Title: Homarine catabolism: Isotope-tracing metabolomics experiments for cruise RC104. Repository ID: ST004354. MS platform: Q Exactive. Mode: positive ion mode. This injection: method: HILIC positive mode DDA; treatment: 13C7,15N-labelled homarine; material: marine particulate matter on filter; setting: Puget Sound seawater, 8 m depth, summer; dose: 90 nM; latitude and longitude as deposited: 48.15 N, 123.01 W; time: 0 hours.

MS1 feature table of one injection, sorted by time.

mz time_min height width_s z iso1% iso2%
544.9371 18.23 7.1e3 10 - - -
165.0639 18.25 4.7e4 71 - - -
105.0426 18.25 1.4e4 95 - - -
283.9537 18.25 8.5e3 207 - - -
203.9555 18.25 8.1e3 9 - - -
245.0196 18.25 7.1e3 11 - - -
319.1145 18.28 9.5e3 58 - - -
109.1014 18.28 7.3e3 19 - - -
396.3944 18.28 7.2e3 30 - - -
374.9617 18.28 7.2e3 12 - - -
183.0806 18.28 6.5e3 12 - - -
142.0480 18.30 1.4e4 23 - - -
144.0309 18.30 8.9e3 26 - - -
158.9860 18.30 8.2e3 12 - - -
470.9377 18.30 6.9e3 15 - - -
308.9901 18.30 6.8e3 47 - - -
142.1226 18.32 8.3e3 23 - - -
163.0752 18.32 7.3e3 24 - - -
141.0138 18.35 1.9e4 350 - - -
223.0500 18.35 9.2e3 26 - - -
178.0824 18.35 8.3e3 13 - - -
253.9520 18.37 7.8e3 39 - - -
117.0660 18.37 7.7e3 20 - - -
184.0372 18.37 7.7e3 97 - - -
179.0636 18.37 7.0e3 54 - - -
101.0280 18.40 1.1e4 235 - - -
243.0163 18.40 8.5e3 79 - - -
352.2588 18.40 7.7e3 15 - - -
525.8928 18.42 9.0e3 101 - - -
99.9709 18.42 8.6e3 118 - - -
354.9774 18.42 6.6e3 17 - - -
226.1800 18.44 7.1e3 34 - - -
257.1527 18.47 8.0e3 73 - - -
524.8963 18.49 7.5e3 67 - - -
359.1383 18.49 6.6e3 27 - - -
86.0799 18.51 7.1e3 14 - - -
451.8931 18.51 6.7e3 12 - - -
468.9046 18.51 6.7e3 17 - - -
260.9971 18.57 7.4e3 10 - - -
346.9496 18.59 1.6e4 44 - - -
145.0276 18.59 7.0e3 12 - - -
253.9520 18.59 6.7e3 11 - - -
147.1127 18.61 3.6e4 39 - - -
128.0707 18.61 1.1e4 31 - - -
229.0720 18.61 8.3e3 26 - - -
111.5410 18.61 8.0e3 12 - - -
125.0470 18.61 7.2e3 9 - - -
165.1466 18.61 7.0e3 31 - - -
162.1276 18.64 8.4e3 30 - - -
222.1122 18.64 6.7e3 23 - - -
197.9718 18.66 1.0e4 84 - - -
153.0505 18.66 8.9e3 63 - - -
199.1692 18.66 8.3e3 77 - - -
374.9617 18.66 7.9e3 10 - - -
142.0479 18.68 1.5e4 6 - - -
167.0430 18.68 9.6e3 361 - - -
196.9752 18.68 8.1e3 40 - - -
358.2008 18.68 7.7e3 113 - - -
184.0318 18.68 7.0e3 16 - - -
143.1542 18.71 9.7e3 103 - - -
88.0874 18.71 8.2e3 13 - - -
415.9812 18.71 8.2e3 60 - - -
327.9434 18.71 6.9e3 14 - - -
84.0813 18.73 2.7e4 40 - - -
130.0863 18.73 2.4e4 50 - - -
237.0007 18.73 1.5e4 152 - - -
179.0637 18.73 7.0e3 11 - - -
144.1018 18.73 6.9e3 11 - - -
179.0538 18.75 1.4e4 51 - - -
301.9516 18.75 9.6e3 111 - - -
83.0393 18.75 7.0e3 14 - - -
192.9539 18.75 6.8e3 19 - - -
426.9479 18.78 7.5e3 10 - - -
345.9154 18.78 7.2e3 20 - - -
203.9555 18.78 6.9e3 21 - - -
163.5244 18.78 6.7e3 16 - - -
167.0613 18.80 8.8e3 182 - - -
344.9549 18.80 8.4e3 10 - - -
163.0752 18.80 7.8e3 37 - - -
221.9866 18.80 7.7e3 59 - - -
104.0495 18.80 7.4e3 10 - - -
286.9851 18.80 6.8e3 30 - - -
394.0062 18.82 6.6e3 37 - - -
136.9708 18.85 9.1e3 109 - - -
199.1885 18.85 8.2e3 21 - - -
175.1229 18.85 7.7e3 30 - - -
454.9601 18.85 7.3e3 13 - - -
647.8831 18.87 9.3e3 200 - - -
106.0378 18.87 8.3e3 116 - - -
123.3942 18.90 1.1e4 19 - - -
649.8815 18.90 6.9e3 17 - - -
183.0349 18.92 9.9e3 70 - - -
544.9373 18.92 6.5e3 20 - - -
183.0323 18.94 1.1e4 61 - - -
167.0126 18.94 9.9e3 150 - - -
201.0011 18.94 9.6e3 61 - - -
308.9568 18.94 8.4e3 105 - - -
294.9785 18.94 7.5e3 33 - - -
311.9549 18.94 6.9e3 10 - - -
268.9769 18.94 6.7e3 33 - - -
187.1262 18.97 7.7e3 67 - - -
88.0222 18.97 6.7e3 19 - - -
156.9824 18.99 2.3e4 9 - - -
240.9854 18.99 9.7e3 17 - - -
101.0794 18.99 7.3e3 17 - - -
232.1139 18.99 7.2e3 27 - - -
426.9478 18.99 7.1e3 14 - - -
503.9107 19.01 1.1e4 63 - - -
247.1650 19.01 1.0e4 49 - - -
123.0552 19.01 1.0e4 47 - - -
172.9582 19.01 8.3e3 13 - - -
86.0799 19.01 7.9e3 12 - - -
470.9378 19.01 6.7e3 13 - - -
307.9560 19.04 1.4e4 53 - - -
101.1077 19.04 9.1e3 166 - - -
158.9860 19.04 7.3e3 14 - - -
198.0007 19.04 6.9e3 16 - - -
198.0088 19.06 3.9e4 6 - - -
279.0010 19.06 1.2e4 76 - - -
137.0559 19.06 9.3e3 90 - - -
161.0500 19.06 8.7e3 22 - - -
105.0743 19.06 8.3e3 44 - - -
181.9942 19.06 8.0e3 58 - - -
259.0079 19.06 7.4e3 14 - - -
158.0964 19.06 6.7e3 28 - - -
261.9459 19.09 1.2e4 54 - - -
453.9737 19.09 1.1e4 49 - - -
103.5510 19.09 8.9e3 17 - - -
315.0035 19.09 8.9e3 81 - - -
345.9156 19.09 7.4e3 14 - - -
437.9963 19.11 2.2e4 485 - - -
226.1800 19.11 9.4e3 67 - - -
498.9145 19.11 9.1e3 96 - - -
163.5244 19.11 6.5e3 37 - - -
254.9986 19.13 1.1e4 200 - - -
145.0276 19.13 9.2e3 43 - - -
73.5323 19.16 4.4e4 141 - - -
524.8964 19.16 8.9e3 20 - - -
91.0295 19.18 2.2e4 99 - - -
257.1526 19.18 1.1e4 69 - - -
188.9232 19.18 8.2e3 80 - - -
86.0799 19.18 7.4e3 9 - - -
289.9838 19.18 7.0e3 19 - - -
142.0480 19.20 1.5e4 13 - - -
222.0239 19.20 1.1e4 90 - - -
140.0167 19.23 8.4e3 37 - - -
125.0470 19.23 8.3e3 47 - - -
500.9474 19.23 7.6e3 23 - - -
162.1276 19.25 8.0e3 27 - - -
100.0509 19.25 8.0e3 70 - - -
117.1388 19.25 7.7e3 17 - - -
198.0092 19.28 3.2e4 17 - - -
344.9550 19.28 9.5e3 64 - - -
131.0815 19.28 9.1e3 165 - - -
200.0446 19.28 7.1e3 21 - - -
178.0824 19.28 7.0e3 23 - - -
81.5211 19.30 1.0e4 85 - - -
663.8606 19.30 9.8e3 83 - - -
353.9806 19.30 7.0e3 7 - - -
200.0342 19.30 6.9e3 27 - - -
192.9539 19.30 6.8e3 13 - - -
175.9898 19.30 6.8e3 14 - - -
201.0011 19.32 9.7e3 26 - - -
123.0151 19.34 8.8e3 197 - - -
180.9974 19.34 7.9e3 30 - - -
406.9168 19.34 7.0e3 18 - - -
213.2814 19.34 6.5e3 57 - - -
242.9955 19.37 1.1e4 67 - - -
165.0638 19.39 3.7e4 13 - - -
142.0478 19.39 1.3e4 7 - - -
290.2686 19.39 8.7e3 32 - - -
109.1015 19.39 7.4e3 23 - - -
183.0806 19.42 6.5e3 13 - - -
418.9514 19.44 9.6e3 29 - - -
150.0266 19.44 9.5e3 99 - - -
193.1334 19.44 7.5e3 13 - - -
324.9677 19.44 7.4e3 37 - - -
198.0091 19.46 3.0e4 17 - - -
142.9962 19.46 9.1e3 102 - - -
165.0303 19.46 8.5e3 19 - - -
243.2065 19.46 6.5e3 43 - - -
323.9338 19.49 7.3e3 20 - - -
68.0501 19.49 6.8e3 55 - - -
289.9838 19.49 6.6e3 13 - - -
122.9699 19.49 6.6e3 34 - - -
145.0970 19.49 6.5e3 14 - - -
117.0660 19.51 1.0e4 127 - - -
256.9755 19.51 9.3e3 120 - - -
519.8883 19.51 8.1e3 10 - - -
384.4024 19.51 7.2e3 33 - - -
543.9406 19.51 6.9e3 35 - - -
165.0639 19.56 4.1e4 23 - - -
177.0545 19.56 2.1e4 327 - - -
98.9845 19.56 7.1e3 44 - - -
178.0824 19.56 6.5e3 13 - - -
130.0975 19.59 1.6e4 30 - - -
156.0767 19.59 1.5e4 117 - - -
112.0872 19.59 1.1e4 95 - - -
544.9376 19.59 9.1e3 19 - - -
156.9825 19.61 2.1e4 40 - - -
